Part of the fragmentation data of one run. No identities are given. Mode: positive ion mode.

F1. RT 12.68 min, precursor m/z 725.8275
• 666.581:7%
• 725.830:100%

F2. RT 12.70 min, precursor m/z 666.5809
• 663.553:2%
• 666.581:100%

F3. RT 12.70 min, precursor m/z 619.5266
• 260.238:5%
• 331.955:1%
• 340.357:1%
• 413.978:1%
• 455.983:2%
• 477.994:4%
• 540.008:8%
• 558.020:2%
• 617.513:2%
• 619.528:100%

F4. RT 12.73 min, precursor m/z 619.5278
• 260.238:7%
• 261.240:2%
• 278.249:3%
• 393.974:1%
• 476.001:2%
• 477.993:3%
• 540.008:5%
• 558.008:2%
• 573.366:1%
• 600.571:1%
• 601.572:1%
• 617.439:1%
• 617.503:2%
• 619.529:100%

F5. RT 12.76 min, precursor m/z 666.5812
• 179.143:6%
• 606.492:2%
• 663.467:5%
• 663.554:100%
• 664.557:50%
• 666.581:32%

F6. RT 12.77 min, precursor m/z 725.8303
• 135.006:3%
• 429.290:3%
• 591.492:3%
• 722.573:2%
• 725.835:100%

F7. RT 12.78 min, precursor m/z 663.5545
• 179.145:7%
• 333.269:3%
• 592.496:4%
• 663.555:100%

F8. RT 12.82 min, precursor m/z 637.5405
• 283.265:7%
• 637.537:100%

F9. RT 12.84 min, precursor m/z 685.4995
• 90.975:10%
• 184.075:5%
• 313.276:3%
• 617.512:100%
• 618.514:37%
• 619.512:6%
• 682.422:4%
• 683.379:3%
• 683.438:4%
• 683.562:10%

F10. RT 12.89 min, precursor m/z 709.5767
• 642.586:6%
• 643.527:20%
• 644.543:9%
• 706.473:7%
• 707.487:5%
• 709.574:100%

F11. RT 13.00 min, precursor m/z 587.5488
• 587.461:2%
• 587.548:100%

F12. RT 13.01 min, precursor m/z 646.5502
• 264.265:5%
• 575.495:4%
• 642.573:3%
• 643.480:2%
• 643.583:38%
• 644.590:12%
• 646.547:100%

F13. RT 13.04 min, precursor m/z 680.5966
• 184.073:26%
• 185.077:2%
• 677.412:6%
• 677.545:3%
• 678.421:3%
• 678.511:3%
• 680.597:100%

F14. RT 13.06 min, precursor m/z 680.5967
• 125.001:1%
• 184.074:23%
• 185.076:2%
• 677.411:5%
• 677.502:1%
• 677.559:2%
• 678.417:2%
• 678.504:2%
• 678.566:1%
• 680.597:100%

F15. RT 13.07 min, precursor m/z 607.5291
• 281.297:3%
• 282.279:19%
• 283.280:2%
• 299.306:9%
• 300.307:1%
• 309.327:1%
• 310.312:18%
• 311.318:2%
• 327.339:7%
• 328.342:1%
• 565.567:9%
• 566.572:3%
• 605.420:3%
• 607.529:100%

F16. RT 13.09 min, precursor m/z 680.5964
• 184.073:41%
• 185.076:2%
• 186.079:1%
• 677.403:1%
• 677.546:1%
• 678.422:1%
• 678.510:3%
• 680.596:100%

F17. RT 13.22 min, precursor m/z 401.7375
• 115.962:15%
• 117.962:7%
• 118.967:11%
• 133.972:8%
• 154.942:9%
• 184.073:12%
• 190.963:7%
• 247.937:6%
• 258.041:7%
• 367.194:100%
• 368.198:24%
• 369.205:16%
• 370.208:7%
• 385.202:10%

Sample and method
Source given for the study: food metagenome
Instrument: maXis
Sample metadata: material: silversides 12; method: dilution 1x
Dataset: GFOP - subsets - Qemistree
Tags: food, global foodomics
